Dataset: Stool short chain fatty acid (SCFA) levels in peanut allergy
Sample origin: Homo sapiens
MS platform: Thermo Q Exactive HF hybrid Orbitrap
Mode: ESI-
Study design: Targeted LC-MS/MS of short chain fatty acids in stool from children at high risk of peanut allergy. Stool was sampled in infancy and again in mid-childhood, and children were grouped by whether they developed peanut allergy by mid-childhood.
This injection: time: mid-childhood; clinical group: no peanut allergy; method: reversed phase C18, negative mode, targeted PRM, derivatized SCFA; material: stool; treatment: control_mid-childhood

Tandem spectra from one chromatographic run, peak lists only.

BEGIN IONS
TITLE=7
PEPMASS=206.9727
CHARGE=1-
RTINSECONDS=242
118.9922 25
162.9822 100
206.9724 42
END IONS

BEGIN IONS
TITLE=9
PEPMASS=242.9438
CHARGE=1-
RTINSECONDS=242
118.9652 4
146.9603 59
174.9556 100
END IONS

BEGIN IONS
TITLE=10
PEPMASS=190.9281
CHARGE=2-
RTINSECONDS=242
58.9578 9
87.9241 4
102.9477 100
146.9378 28
END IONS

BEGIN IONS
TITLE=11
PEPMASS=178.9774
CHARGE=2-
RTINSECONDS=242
90.9971 31
134.9871 100
150.9535 6
178.9774 29
END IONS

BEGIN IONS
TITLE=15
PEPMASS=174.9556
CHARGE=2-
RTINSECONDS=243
118.9653 21
146.9603 100
174.9556 10
END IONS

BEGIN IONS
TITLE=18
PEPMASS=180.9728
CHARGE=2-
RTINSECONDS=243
92.9189 24
92.9928 33
112.9846 43
136.9090 13
136.9828 100
180.9731 21
END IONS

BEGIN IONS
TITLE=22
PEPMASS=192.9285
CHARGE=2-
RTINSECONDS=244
89.9247 6
90.9324 100
102.9325 36
105.9192 4
130.9387 6
146.9225 27
END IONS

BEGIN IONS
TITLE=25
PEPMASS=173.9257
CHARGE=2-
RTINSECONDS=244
61.9873 6
83.9451 3
85.9455 15
99.9248 100
100.9326 30
101.9401 5
115.9198 53
116.9276 92
124.1034 3
129.9350 5
146.9603 26
147.1218 4
153.4164 5
END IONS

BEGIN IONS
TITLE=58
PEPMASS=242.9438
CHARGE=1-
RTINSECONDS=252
118.9651 5
146.9604 71
174.9555 100
END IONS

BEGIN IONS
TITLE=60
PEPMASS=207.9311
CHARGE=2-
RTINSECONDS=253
87.9242 88
88.9320 8
101.9399 5
103.9192 100
104.9269 9
105.9348 9
106.9423 6
118.9426 7
123.9452 10
145.9301 7
152.0455 3
179.9357 25
END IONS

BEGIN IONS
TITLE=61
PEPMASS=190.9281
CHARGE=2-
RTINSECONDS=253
58.9579 6
87.9242 5
102.9478 100
146.9378 31
END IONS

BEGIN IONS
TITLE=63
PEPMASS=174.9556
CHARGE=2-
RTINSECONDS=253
118.9653 22
146.9604 100
174.9555 10
END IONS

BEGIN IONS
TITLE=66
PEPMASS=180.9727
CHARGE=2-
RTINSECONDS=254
83.0239 11
92.9191 5
92.9928 34
112.9847 87
136.9094 3
136.9827 100
180.9731 25
END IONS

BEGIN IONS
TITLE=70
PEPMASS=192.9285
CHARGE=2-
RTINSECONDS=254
89.9246 6
90.9325 100
102.9325 39
105.9195 4
124.9825 4
130.9389 7
146.9226 28
END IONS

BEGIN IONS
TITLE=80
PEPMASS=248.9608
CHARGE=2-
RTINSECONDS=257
112.9846 100
180.9121 9
192.9282 4
END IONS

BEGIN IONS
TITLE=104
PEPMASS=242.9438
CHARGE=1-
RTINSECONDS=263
118.9656 4
146.9603 66
174.9555 100
END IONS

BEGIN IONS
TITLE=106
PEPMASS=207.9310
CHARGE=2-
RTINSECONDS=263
61.9871 4
87.9243 88
88.9320 10
90.9476 5
101.9390 3
103.9192 100
104.9268 10
105.9352 11
106.9425 8
118.9427 5
123.9454 11
145.9299 5
179.9359 28
END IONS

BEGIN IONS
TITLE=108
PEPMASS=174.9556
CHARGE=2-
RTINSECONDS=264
118.9653 21
146.9604 100
174.9555 11
END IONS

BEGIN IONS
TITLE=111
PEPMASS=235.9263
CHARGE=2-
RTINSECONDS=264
87.9243 61
88.9322 26
90.9475 9
101.9400 19
102.9476 33
103.9192 100
104.9264 6
105.9348 8
106.9425 12
123.9457 5
145.9299 34
146.9378 41
164.9308 16
190.9276 14
END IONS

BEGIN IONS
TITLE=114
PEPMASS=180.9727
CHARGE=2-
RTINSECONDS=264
83.0239 12
92.9190 4
92.9927 36
112.9846 84
136.9827 100
180.9729 24
END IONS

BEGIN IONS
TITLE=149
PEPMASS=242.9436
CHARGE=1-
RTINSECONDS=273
118.9651 5
146.9604 67
174.9555 100
END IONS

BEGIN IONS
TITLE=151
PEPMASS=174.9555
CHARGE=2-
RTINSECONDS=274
118.9652 17
146.9603 100
174.9554 12
END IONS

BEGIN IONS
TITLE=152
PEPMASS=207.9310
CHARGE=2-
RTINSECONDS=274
61.9870 3
87.9242 93
88.9319 10
90.9480 4
103.9191 100
104.9269 10
105.9349 9
106.9425 10
118.9425 7
123.9456 15
145.9304 5
162.9319 3
179.9359 25
END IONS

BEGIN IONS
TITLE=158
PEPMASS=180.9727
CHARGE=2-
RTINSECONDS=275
83.0241 14
92.9189 5
92.9927 31
112.9846 74
136.9086 4
136.9827 100
180.9729 25
END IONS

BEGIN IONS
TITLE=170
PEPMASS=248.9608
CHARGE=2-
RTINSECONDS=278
112.9846 100
180.9116 8
220.9243 5
END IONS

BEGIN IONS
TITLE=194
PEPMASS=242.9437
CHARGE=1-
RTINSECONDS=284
118.9652 5
146.9604 68
174.9555 100
END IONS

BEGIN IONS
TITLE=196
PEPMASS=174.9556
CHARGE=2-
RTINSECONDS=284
118.9652 19
146.9603 100
174.9555 10
END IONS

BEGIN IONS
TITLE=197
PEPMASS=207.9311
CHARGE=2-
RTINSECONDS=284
87.9242 70
88.9319 5
103.9192 100
104.9274 11
105.9350 11
106.9426 8
118.9433 4
123.9457 13
179.9359 26
END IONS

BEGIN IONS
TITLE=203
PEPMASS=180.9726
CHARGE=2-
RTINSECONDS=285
83.0240 16
92.9192 5
92.9927 33
112.9846 79
136.9086 3
136.9827 100
180.9732 23
END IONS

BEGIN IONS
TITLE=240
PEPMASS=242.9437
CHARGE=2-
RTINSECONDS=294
118.9653 5
146.9603 73
174.9555 100
END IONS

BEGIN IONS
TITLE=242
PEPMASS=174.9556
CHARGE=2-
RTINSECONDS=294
118.9653 20
146.9603 100
174.9557 11
END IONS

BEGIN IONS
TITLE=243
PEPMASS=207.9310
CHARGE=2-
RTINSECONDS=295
86.8236 3
87.9242 87
88.9321 7
90.9478 4
101.9405 3
103.9192 100
104.9272 14
105.9346 10
106.9427 8
118.9428 10
123.9454 16
142.6188 3
145.9307 5
179.9357 23
END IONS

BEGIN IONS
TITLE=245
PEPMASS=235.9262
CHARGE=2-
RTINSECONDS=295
87.9242 58
88.9320 25
90.9480 10
101.9400 16
102.9477 40
103.9192 100
104.9273 4
105.9348 5
106.9429 12
123.9454 8
145.9301 29
146.9379 43
164.9307 16
190.9284 11
END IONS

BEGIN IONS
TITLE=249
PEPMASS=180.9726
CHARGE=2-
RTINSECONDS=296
83.0239 15
92.9187 5
92.9926 36
112.9845 89
136.9827 100
152.9172 4
180.9728 27
END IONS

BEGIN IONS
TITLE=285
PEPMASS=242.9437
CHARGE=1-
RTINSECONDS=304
118.9652 4
146.9604 62
174.9555 100
END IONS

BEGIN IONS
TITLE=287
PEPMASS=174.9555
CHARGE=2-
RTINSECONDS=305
118.9652 19
146.9603 100
174.9555 10
END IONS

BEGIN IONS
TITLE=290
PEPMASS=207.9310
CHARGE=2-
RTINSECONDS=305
61.9873 4
74.9529 3
87.9242 87
88.9320 9
103.9192 100
104.9269 13
105.9348 11
106.9424 7
118.9427 7
123.9458 16
130.9313 3
145.9296 6
162.9320 4
179.9360 21
END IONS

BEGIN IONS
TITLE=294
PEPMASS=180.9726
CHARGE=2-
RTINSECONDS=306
83.0241 14
92.9190 4
92.9927 36
112.9846 82
136.9827 100
180.9731 26
END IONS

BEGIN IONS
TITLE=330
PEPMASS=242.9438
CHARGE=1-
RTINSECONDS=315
118.9653 6
146.9603 66
174.9556 100
END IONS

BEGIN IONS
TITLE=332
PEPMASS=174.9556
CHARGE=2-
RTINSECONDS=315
118.9653 19
146.9604 100
174.9556 10
END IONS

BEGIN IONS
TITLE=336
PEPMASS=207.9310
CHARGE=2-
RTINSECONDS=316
60.9521 3
87.9242 76
88.9317 6
90.9477 3
101.9398 5
103.9192 100
104.9267 11
105.9349 7
106.9421 7
118.9424 7
123.9454 13
145.9293 6
166.7052 4
179.9358 22
END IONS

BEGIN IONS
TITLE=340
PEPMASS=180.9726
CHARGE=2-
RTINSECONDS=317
83.0241 12
92.9187 4
92.9927 32
112.9846 82
136.9088 3
136.9828 100
180.9731 25
END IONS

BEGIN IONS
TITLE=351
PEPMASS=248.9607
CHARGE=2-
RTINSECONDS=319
112.9846 100
180.9118 9
END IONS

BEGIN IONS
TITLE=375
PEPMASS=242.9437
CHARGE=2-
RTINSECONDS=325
118.9651 5
146.9603 66
174.9554 100
END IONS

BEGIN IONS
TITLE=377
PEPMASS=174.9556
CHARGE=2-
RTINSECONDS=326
118.9653 21
146.9604 100
174.9557 10
END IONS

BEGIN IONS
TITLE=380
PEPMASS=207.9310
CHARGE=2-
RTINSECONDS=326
60.7997 3
61.9871 3
63.6502 3
87.9242 72
88.9316 6
103.9192 100
104.5564 4
104.9269 11
105.9349 9
106.9423 5
118.9425 7
123.9455 14
179.9356 23
END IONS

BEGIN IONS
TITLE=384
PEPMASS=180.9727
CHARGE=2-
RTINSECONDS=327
83.0241 13
92.9190 4
92.9928 34
112.9846 84
136.9827 100
138.0385 8
180.9728 22
END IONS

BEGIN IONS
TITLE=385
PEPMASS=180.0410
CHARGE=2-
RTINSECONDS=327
107.0368 5
112.9847 4
122.0237 14
136.9831 6
137.0348 100
150.0192 8
178.0256 13
180.0410 46
END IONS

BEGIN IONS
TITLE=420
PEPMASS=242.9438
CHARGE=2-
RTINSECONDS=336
61.9872 6
118.9652 6
146.9604 73
174.9555 100
END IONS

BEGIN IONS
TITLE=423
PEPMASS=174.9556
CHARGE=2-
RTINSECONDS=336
118.9653 21
146.9604 100
174.9555 10
END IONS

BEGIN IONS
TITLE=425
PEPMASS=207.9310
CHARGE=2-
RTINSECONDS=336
61.6235 3
64.1871 4
87.9242 85
88.9321 5
103.9193 100
104.9271 10
105.9350 13
106.9428 6
109.8379 3
118.9429 6
123.9456 18
144.8588 4
179.9354 26
189.9675 4
END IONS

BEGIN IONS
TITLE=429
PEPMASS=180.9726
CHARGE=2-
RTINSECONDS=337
83.0240 9
92.9191 4
92.9928 34
112.9846 79
136.9828 100
138.0393 6
152.9169 4
180.9729 22
END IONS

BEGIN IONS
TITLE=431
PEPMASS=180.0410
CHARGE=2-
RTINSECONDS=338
107.0369 7
112.9846 5
122.0238 14
136.9827 8
137.0347 100
150.0193 7
178.0250 12
180.0410 51
END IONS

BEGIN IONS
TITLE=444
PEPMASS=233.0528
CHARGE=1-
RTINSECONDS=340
58.9778 3
86.0189 3
97.1237 5
104.9907 4
137.0345 4
140.0810 5
153.0519 5
154.0687 5
197.0756 100
END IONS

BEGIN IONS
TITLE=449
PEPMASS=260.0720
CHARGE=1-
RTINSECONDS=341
61.9872 100
94.5035 3
191.9462 4
END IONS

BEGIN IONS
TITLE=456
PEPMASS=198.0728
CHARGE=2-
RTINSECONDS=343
122.0238 22
123.0274 48
137.0350 27
138.0386 69
151.0227 30
151.0778 13
153.0519 37
154.0555 100
154.0680 39
155.0731 77
178.0251 8
179.0289 33
179.0621 14
180.0684 12
END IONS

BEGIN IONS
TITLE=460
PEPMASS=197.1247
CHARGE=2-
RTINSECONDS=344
92.0256 7
106.0285 3
107.0355 4
121.0394 4
122.0238 41
137.0348 81
150.0189 22
150.0745 8
153.0520 100
153.0637 21
154.0695 61
178.0253 26
178.0585 10
179.0651 11
END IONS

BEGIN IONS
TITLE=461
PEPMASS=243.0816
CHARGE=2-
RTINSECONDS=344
85.6020 10
94.3502 9
129.8418 9
146.9601 17
152.0472 8
154.0683 10
170.0933 8
174.9555 26
180.6981 8
197.0757 100
231.2250 10
252.3438 8
END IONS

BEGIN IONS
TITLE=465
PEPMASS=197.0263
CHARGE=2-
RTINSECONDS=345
92.0257 12
106.0283 4
107.0362 6
122.0238 50
123.0540 4
137.0348 93
150.0189 36
150.0747 9
153.0520 100
153.0637 24
154.0695 83
178.0254 34
178.0583 13
179.0645 12
END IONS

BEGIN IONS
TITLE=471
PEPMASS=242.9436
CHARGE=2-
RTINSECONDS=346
118.9656 5
146.9604 66
174.9556 100
197.0756 8
END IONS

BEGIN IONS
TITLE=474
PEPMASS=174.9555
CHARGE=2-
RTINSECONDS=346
118.9652 20
146.9603 100
174.9556 10
END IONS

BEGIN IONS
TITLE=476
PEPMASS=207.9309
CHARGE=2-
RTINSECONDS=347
61.9872 6
87.9242 89
88.9319 6
90.6463 4
103.9192 100
104.9272 14
105.9348 12
106.9425 8
118.9424 7
123.9457 18
140.4553 4
142.3849 4
179.9357 28
203.4664 5
END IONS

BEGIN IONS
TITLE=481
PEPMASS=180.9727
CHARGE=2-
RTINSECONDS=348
83.0240 8
92.9188 4
92.9927 39
112.9846 80
136.9827 100
180.9730 24
END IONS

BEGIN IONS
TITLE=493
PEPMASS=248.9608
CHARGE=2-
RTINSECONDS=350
112.9846 100
180.9120 5
END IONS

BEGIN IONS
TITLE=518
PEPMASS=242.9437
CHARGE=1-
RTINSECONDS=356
118.9651 5
146.9603 69
174.9555 100
END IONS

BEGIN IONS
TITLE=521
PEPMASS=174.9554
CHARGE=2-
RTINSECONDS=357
118.9653 19
146.9603 100
174.9555 10
END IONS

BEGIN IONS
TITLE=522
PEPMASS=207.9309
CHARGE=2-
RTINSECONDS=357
61.9870 4
81.2494 4
87.9242 80
88.9318 9
90.9479 5
103.9193 100
104.9266 11
105.9345 12
106.9428 7
118.9428 4
123.9455 20
141.5087 4
179.9360 25
189.1623 4
END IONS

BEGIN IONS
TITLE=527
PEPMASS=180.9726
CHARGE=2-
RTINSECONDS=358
83.0239 10
92.9190 4
92.9927 37
112.9846 75
136.9092 3
136.9827 100
180.9730 25
END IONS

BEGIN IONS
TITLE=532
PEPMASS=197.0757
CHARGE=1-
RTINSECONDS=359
77.8945 2
122.0147 2
122.0231 11
137.0346 20
150.0189 6
150.0733 2
153.0519 23
153.0638 6
154.0694 20
178.0252 7
179.0635 2
197.0757 100
END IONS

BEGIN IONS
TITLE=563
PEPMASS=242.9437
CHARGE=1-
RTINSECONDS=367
118.9653 5
146.9603 63
174.9555 100
END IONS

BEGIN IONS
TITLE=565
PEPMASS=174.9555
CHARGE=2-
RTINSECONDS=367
118.9652 20
146.9603 100
174.9556 11
END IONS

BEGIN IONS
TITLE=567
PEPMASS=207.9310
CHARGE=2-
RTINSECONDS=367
61.9873 4
71.7766 4
77.3144 4
87.9242 83
88.9318 5
90.9476 4
103.9192 100
104.9268 14
105.9352 9
106.9429 8
118.9426 6
123.9453 18
163.4359 4
179.9354 24
END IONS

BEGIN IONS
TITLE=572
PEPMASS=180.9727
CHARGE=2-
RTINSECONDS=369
83.0240 11
92.9927 32
112.9846 80
136.9828 100
180.9730 23
END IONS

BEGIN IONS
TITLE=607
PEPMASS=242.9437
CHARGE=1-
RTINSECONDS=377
118.9654 5
146.9604 70
174.9555 100
END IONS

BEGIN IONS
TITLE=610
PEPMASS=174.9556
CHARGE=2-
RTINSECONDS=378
118.9653 22
146.9603 100
174.9555 11
END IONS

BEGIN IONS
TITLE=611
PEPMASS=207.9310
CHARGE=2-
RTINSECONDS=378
87.9243 89
88.9320 11
90.9475 5
103.9192 100
104.9265 12
105.9346 15
106.9426 8
118.9431 5
123.9454 17
145.9295 7
156.1621 4
179.9356 19
197.7754 4
227.7457 5
END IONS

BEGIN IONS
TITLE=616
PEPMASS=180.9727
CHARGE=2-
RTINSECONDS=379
83.0241 10
92.9189 4
92.9927 31
112.9846 83
136.9827 100
180.9730 28
END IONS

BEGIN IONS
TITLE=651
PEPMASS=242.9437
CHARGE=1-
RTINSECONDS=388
118.9653 5
146.9604 66
174.9556 100
END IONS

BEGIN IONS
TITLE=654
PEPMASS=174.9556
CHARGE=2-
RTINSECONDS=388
118.9652 19
146.9604 100
174.9556 11
END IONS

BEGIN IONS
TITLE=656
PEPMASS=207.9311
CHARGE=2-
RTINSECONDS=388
87.7106 5
87.9243 77
88.9321 9
90.9476 5
101.9395 5
103.9192 100
104.9270 9
105.9349 14
106.9428 11
118.9434 4
123.9455 16
142.1949 4
145.9301 6
179.9363 26
END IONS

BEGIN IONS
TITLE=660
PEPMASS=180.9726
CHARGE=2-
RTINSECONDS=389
83.0239 9
92.9186 3
92.9927 35
112.9846 70
136.9827 100
180.9728 23
END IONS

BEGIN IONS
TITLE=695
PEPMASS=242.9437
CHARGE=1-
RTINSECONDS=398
118.9652 5
146.9603 65
174.9555 100
END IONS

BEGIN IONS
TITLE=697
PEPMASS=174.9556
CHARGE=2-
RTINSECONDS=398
118.9652 21
146.9603 100
174.9555 10
END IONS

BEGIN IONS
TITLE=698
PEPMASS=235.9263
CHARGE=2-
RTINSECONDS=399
87.9242 54
88.9319 13
90.9477 11
101.9398 10
102.9477 37
103.9192 100
104.9266 8
105.9348 7
106.9426 12
123.9449 6
145.9305 18
146.9380 44
164.9302 16
190.9280 8
END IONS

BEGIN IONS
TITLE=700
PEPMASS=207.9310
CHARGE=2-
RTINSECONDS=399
51.0467 4
56.7111 5
61.8914 5
61.9871 5
87.9242 84
88.9321 9
103.9192 100
104.9268 9
105.9349 12
106.9430 9
118.9426 7
123.9453 14
131.6787 4
179.9359 20
END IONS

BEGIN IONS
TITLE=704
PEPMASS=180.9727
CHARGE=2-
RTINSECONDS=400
83.0239 9
92.9187 4
92.9927 37
112.9846 72
136.9827 100
180.9731 23
END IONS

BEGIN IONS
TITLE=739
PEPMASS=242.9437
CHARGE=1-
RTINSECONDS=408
118.9652 5
146.9603 65
174.9555 100
END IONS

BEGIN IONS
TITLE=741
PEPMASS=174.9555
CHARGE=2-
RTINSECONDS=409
118.9652 21
146.9603 100
174.9555 11
END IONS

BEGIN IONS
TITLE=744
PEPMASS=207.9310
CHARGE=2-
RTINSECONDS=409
87.9242 85
88.9320 5
88.9542 5
94.9631 5
103.9192 100
104.9272 12
105.9350 10
106.9427 10
118.9435 6
123.9457 17
144.2827 5
163.9855 5
179.9360 31
219.5762 5
END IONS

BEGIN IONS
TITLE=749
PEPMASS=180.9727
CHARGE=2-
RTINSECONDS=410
83.0239 5
92.9927 36
112.9846 76
136.9828 100
180.9731 26
END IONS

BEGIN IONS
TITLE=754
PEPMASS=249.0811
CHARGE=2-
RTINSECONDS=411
112.9846 44
137.0354 8
170.0975 7
213.1041 100
END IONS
